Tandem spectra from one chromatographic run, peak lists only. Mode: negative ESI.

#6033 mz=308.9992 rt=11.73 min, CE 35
68.9954=70,92.9953=65,96.9597=75,154.9921=66,156.9901=56,202.9919=53,204.9889=1000,224.9954=374,240.9896=104,245.0024=98,
248.9969=70,268.9846=121,288.9915=121,308.9992=177

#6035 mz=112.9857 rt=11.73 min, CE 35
68.9954=1000,112.9853=30

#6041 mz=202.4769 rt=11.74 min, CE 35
61.9881=33,70.9936=29,75.0048=101,92.9954=46,95.0112=29,99.9254=190,100.9254=44,108.9903=125,116.9281=1000,116.9953=370,
117.9282=136,154.9921=106,161.9967=40,182.9871=182

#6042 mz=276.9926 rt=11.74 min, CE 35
92.9954=61,116.9953=107,120.9903=61,140.9954=74,144.9902=71,162.9988=70,164.9962=93,192.9890=1000,212.9962=167,216.9895=128,
228.9897=93,236.9961=98,256.9843=139,276.9922=250

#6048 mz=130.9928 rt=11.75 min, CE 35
58.9935=62,61.9880=274,62.9851=88,68.9978=311,82.9934=48,86.9367=48,87.0447=340,90.9282=54,93.0836=47,97.9309=189,
98.9387=379,111.0272=59,113.9257=729,130.9920=1000

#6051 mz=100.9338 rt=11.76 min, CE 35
83.9305=352,100.9332=1000

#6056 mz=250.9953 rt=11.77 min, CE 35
68.9954=138,92.9953=128,108.9903=217,116.9953=371,144.9902=96,154.9924=89,158.9872=128,182.9869=294,186.9819=233,190.9921=119,
210.9816=366,210.9983=120,230.9879=226,250.9942=1000

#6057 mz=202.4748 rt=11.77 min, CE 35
62.9885=29,68.9957=36,75.0049=102,92.9954=53,99.9254=130,100.9257=29,108.9903=105,116.9281=1000,116.9953=406,117.9283=147,
132.9902=32,154.9923=185,161.9966=50,182.9872=206

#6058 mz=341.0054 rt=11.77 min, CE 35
92.9954=84,180.9888=79,199.0065=190,204.9889=88,216.9886=1000,236.9951=770,252.9891=115,254.9857=166,257.0016=204,280.9841=115,
300.9903=187,320.9782=103,320.9972=120,341.0049=244

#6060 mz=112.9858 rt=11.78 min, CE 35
68.9953=1000,112.9851=30

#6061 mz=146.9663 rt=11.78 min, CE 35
61.9880=1000,102.9317=23

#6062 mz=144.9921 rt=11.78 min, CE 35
80.9953=55,83.9304=31,99.9254=109,100.9331=1000,116.9280=36

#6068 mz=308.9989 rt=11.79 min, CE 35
96.9597=153,132.9902=51,154.9921=87,176.9964=71,204.9888=1000,224.9954=333,228.9902=52,240.9897=104,242.9857=61,245.0027=86,
248.9968=56,268.9846=128,288.9910=113,308.9987=197

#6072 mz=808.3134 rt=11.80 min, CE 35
112.9853=504,126.9938=418,139.9845=545,158.1311=544,168.8641=558,168.8737=537,212.9812=651,256.2339=775,447.0809=732,452.0988=752,
478.4919=836,527.9908=877,591.7418=684,805.5619=1000

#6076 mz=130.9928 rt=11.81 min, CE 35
60.0286=30,61.9879=239,68.9978=176,82.9935=40,87.0447=232,97.9311=79,98.9387=126,109.9397=41,113.9256=330,119.0485=34,
130.9920=1000

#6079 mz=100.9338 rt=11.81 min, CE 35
83.9305=394,100.9333=1000

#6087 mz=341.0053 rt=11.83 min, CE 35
92.9955=60,188.9969=68,192.9894=60,216.9887=1000,236.9952=733,252.9892=99,254.9859=133,257.0016=249,277.0093=67,280.9840=174,
300.9908=161,320.9783=101,320.9970=96,341.0051=231

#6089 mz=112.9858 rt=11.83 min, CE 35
68.9953=1000,112.9851=29

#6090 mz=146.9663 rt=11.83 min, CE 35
61.9881=1000

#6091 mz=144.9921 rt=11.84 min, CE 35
80.9954=114,83.9305=31,99.9254=105,100.9332=1000,115.9203=21,116.9281=34

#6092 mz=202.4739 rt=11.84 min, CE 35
61.9880=26,75.0047=75,92.9954=29,99.9253=127,100.9256=26,108.9902=114,112.0000=28,116.9280=1000,116.9952=337,117.9281=124,
132.9900=33,154.9921=106,161.9966=42,182.9868=189

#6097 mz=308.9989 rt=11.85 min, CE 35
92.9954=38,96.9597=56,130.9920=39,154.9923=59,176.9964=41,204.9888=1000,224.9954=301,228.9895=39,240.9893=73,242.9862=56,
245.0022=53,268.9843=88,288.9905=98,308.9991=126

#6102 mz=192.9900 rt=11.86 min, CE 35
53.0031=71,58.9935=87,68.9954=83,92.9954=83,101.0042=88,104.9954=94,108.9904=85,116.9951=97,128.9964=319,132.9900=96,
144.9908=75,152.9960=187,172.9850=88,192.9888=1000

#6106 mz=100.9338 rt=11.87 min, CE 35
57.0343=11,83.9305=395,100.9333=1000

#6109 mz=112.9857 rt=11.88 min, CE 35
68.9955=1000,112.9853=31

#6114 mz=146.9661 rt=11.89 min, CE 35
61.9880=1000

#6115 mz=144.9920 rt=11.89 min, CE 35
80.9954=92,83.9305=34,99.9254=105,100.9332=1000,116.9281=35

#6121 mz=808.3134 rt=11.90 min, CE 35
103.9765=305,112.9851=626,127.9631=334,146.9657=1000,220.9833=534,240.9896=422,299.1072=387,303.2328=449,411.1537=438,414.9990=463,
435.0671=381,681.8822=500,692.2421=415,705.3381=440

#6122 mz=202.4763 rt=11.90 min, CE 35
61.9882=32,75.0049=50,80.9649=30,92.9955=28,99.9256=99,100.9333=72,108.9904=74,112.0000=34,116.9282=1000,116.9955=317,
117.9284=148,154.9924=104,161.9968=30,182.9870=164

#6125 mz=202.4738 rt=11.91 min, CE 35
61.9880=24,75.0049=28,80.9649=34,92.9956=39,99.9255=148,100.9256=28,100.9333=82,108.9903=88,116.9281=1000,116.9954=287,
117.9282=162,154.9921=110,161.9972=27,182.9871=144

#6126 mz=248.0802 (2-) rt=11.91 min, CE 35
79.9571=99,112.9853=231,154.9734=31,156.9916=26,171.9831=29,176.9935=159,177.4960=23,178.2937=30,180.0333=66,184.0014=1000,
184.5036=201,191.0090=35,248.0794=984,287.0374=48

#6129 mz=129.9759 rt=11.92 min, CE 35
61.9879=1000

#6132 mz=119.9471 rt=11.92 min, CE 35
61.9880=1000

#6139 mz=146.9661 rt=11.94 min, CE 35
61.9880=1000,68.9954=21,100.9333=25,102.9316=71

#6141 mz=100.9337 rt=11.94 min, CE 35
83.9306=390,100.9333=1000

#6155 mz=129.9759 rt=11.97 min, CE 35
61.9880=1000

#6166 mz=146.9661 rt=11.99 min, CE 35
58.9586=25,61.9879=1000,68.9953=98,84.9383=68,99.0048=20,100.9332=165,101.9237=40,101.9333=27,102.9315=451,102.9374=101,
118.9264=21,130.9394=24

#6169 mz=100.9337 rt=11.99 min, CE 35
83.9304=439,100.9331=1000

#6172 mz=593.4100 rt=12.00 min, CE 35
187.8676=429,243.9187=476,332.0445=457,428.0318=461,444.6541=433,547.4030=1000

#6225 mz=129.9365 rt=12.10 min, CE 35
61.9508=35,61.9880=1000,83.9307=42,106.9438=32

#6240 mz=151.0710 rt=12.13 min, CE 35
86.0510=376,88.0666=995,106.0772=1000,122.9518=49,124.1192=30,124.9881=28,134.0281=34,151.0703=291

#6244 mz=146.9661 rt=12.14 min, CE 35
56.9430=28,58.9586=73,61.9880=1000,90.9711=40,100.9329=30,102.9330=47,102.9484=39,118.9658=76,130.9393=44

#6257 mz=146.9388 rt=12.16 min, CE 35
58.9586=64,61.9880=1000,102.9327=37,102.9484=54,118.9657=45,130.9391=30

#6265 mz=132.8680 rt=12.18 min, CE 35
51.0590=71,99.9254=221,100.9333=586,115.9202=1000,132.8674=949

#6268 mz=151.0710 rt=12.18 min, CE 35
51.0309=27,59.9761=32,60.9828=27,86.0510=296,88.0667=1000,101.8890=29,104.8566=29,106.0772=928,151.0702=404

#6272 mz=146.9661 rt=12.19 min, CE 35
58.9586=42,61.9880=1000,102.9483=36,118.9658=32,130.9391=25

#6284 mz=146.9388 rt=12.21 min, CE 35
58.9585=54,61.9880=1000,102.9483=28,118.9657=35

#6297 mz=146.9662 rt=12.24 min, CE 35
58.9586=41,61.9880=1000,102.9483=31

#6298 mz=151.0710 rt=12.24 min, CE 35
60.0795=24,86.0510=349,87.9950=24,88.0667=1000,90.9652=27,91.9330=23,106.0772=883,118.8993=33,122.9518=35,151.0702=296

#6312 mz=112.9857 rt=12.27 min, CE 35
68.9954=1000,112.9851=25

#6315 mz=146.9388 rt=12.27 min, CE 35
58.9586=37,61.9880=1000,102.9485=22

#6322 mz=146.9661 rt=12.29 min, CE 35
58.9586=28,61.9880=1000,102.9484=21

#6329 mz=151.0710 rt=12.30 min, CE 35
54.9262=30,86.0510=388,88.0667=1000,106.0773=786,107.0503=29,109.0405=31,151.0704=326

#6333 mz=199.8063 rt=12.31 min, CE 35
61.9881=49,66.9437=28,93.9089=54,109.9030=86,110.9100=48,114.9339=33,115.1268=36,115.1317=33,125.8730=37,162.8387=1000,
164.8357=817,199.8046=381

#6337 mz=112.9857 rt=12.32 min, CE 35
68.9955=1000,112.9853=29

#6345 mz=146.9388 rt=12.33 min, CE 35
58.9586=35,61.9880=1000,102.9484=25

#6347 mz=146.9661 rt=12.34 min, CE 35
58.9585=28,61.9879=1000,102.9484=26

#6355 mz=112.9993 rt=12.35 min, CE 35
68.9954=1000,112.9989=22

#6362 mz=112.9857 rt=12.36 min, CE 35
68.9954=1000,112.9852=34

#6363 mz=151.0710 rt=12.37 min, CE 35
50.0128=27,65.9779=23,86.0509=356,88.0666=1000,106.0771=945,109.0403=34,122.9516=29,151.0703=351

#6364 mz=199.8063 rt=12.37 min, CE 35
162.8387=1000,164.8356=860,199.8045=468

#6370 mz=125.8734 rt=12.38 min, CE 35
65.9982=143,83.0248=167,125.8728=1000

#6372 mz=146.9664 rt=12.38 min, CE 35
58.9586=30,61.9880=1000,102.9487=21

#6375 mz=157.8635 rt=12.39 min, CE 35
58.0296=27,61.9880=60,122.8938=212,125.8728=1000,157.8625=392

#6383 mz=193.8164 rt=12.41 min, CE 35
61.9880=41,148.8650=28,158.8461=1000,180.1567=20,193.8150=229

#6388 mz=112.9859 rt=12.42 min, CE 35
68.9955=1000,112.9852=31

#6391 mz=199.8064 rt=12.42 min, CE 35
162.8388=1000,164.8358=916,199.8046=428

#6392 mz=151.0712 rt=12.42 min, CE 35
85.9796=23,86.0510=263,88.0667=1000,106.0772=911,109.0405=35,118.9390=27,151.0703=370

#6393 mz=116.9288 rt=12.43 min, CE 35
73.0292=128,99.9254=1000,116.9281=787

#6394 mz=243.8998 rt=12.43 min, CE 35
61.9881=1000,119.9235=33,151.9130=23,197.9060=205,243.8989=104

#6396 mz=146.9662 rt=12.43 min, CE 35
61.9880=1000

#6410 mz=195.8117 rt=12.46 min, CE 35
160.8414=1000,195.8103=293

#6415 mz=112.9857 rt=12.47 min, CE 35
68.9954=1000,112.9852=31

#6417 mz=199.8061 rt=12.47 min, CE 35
61.9880=72,93.9089=51,100.0676=24,109.9030=81,110.9102=36,114.9515=50,115.9513=46,119.9319=24,125.8728=25,142.9468=26,
143.9460=40,162.8387=1000,164.8357=955,199.8046=490

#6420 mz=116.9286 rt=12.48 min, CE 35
59.0134=26,73.0291=139,99.9253=1000,116.9280=892

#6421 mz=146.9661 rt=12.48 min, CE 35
58.9586=50,61.9880=1000,102.9484=29

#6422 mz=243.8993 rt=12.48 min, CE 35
55.0098=43,61.9880=1000,65.8980=41,99.9988=49,112.9033=49,119.9021=44,192.8017=43,197.9060=201,207.7715=45,243.8990=139

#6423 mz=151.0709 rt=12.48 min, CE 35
86.0511=392,88.0667=1000,100.0186=27,106.0773=988,109.0406=37,112.1013=26,113.0958=24,133.0603=28,141.9611=22,151.0705=341

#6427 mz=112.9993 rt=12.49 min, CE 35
68.9954=1000

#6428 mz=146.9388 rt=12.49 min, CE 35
58.9586=55,61.9880=1000,102.9484=39

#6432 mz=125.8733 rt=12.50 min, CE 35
65.9983=836,67.0298=437,83.0246=447,89.0197=369,125.8727=1000

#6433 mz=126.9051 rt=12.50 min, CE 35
58.0295=29,85.0403=65,86.0245=47,126.9045=1000

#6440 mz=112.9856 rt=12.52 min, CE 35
68.9954=1000,112.9851=32

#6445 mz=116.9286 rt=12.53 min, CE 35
73.0292=155,99.9254=1000,116.9281=785

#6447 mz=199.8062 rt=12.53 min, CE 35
61.9880=65,74.0308=53,93.9091=87,109.9028=158,114.9510=94,115.9513=79,142.9461=55,162.8386=1000,164.8355=917,199.8044=372

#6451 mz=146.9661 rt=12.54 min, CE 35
56.9430=31,58.9586=91,59.0135=25,61.9880=1000,102.9484=66

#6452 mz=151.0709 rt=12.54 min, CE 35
53.9671=24,57.9961=27,86.0511=403,88.0667=1000,97.0890=26,106.0772=841,109.0404=55,151.0703=255

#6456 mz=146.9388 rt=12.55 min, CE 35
56.9430=31,58.9586=88,59.0135=32,61.9880=1000,102.9483=68,118.9660=28

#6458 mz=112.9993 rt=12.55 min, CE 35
68.9954=1000,112.9988=28

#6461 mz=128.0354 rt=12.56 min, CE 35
100.0691=114,128.0349=1000

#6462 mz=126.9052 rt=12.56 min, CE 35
50.0749=15,55.0185=17,80.9164=28,126.9045=1000

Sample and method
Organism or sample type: Homo sapiens
Instrument: Thermo Orbitrap Fusion Lumos Tribrid
Method: reversed-phase negative mode
Clinical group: leukemia
Material: pre-infusion CD19 CAR-T cells
Sample: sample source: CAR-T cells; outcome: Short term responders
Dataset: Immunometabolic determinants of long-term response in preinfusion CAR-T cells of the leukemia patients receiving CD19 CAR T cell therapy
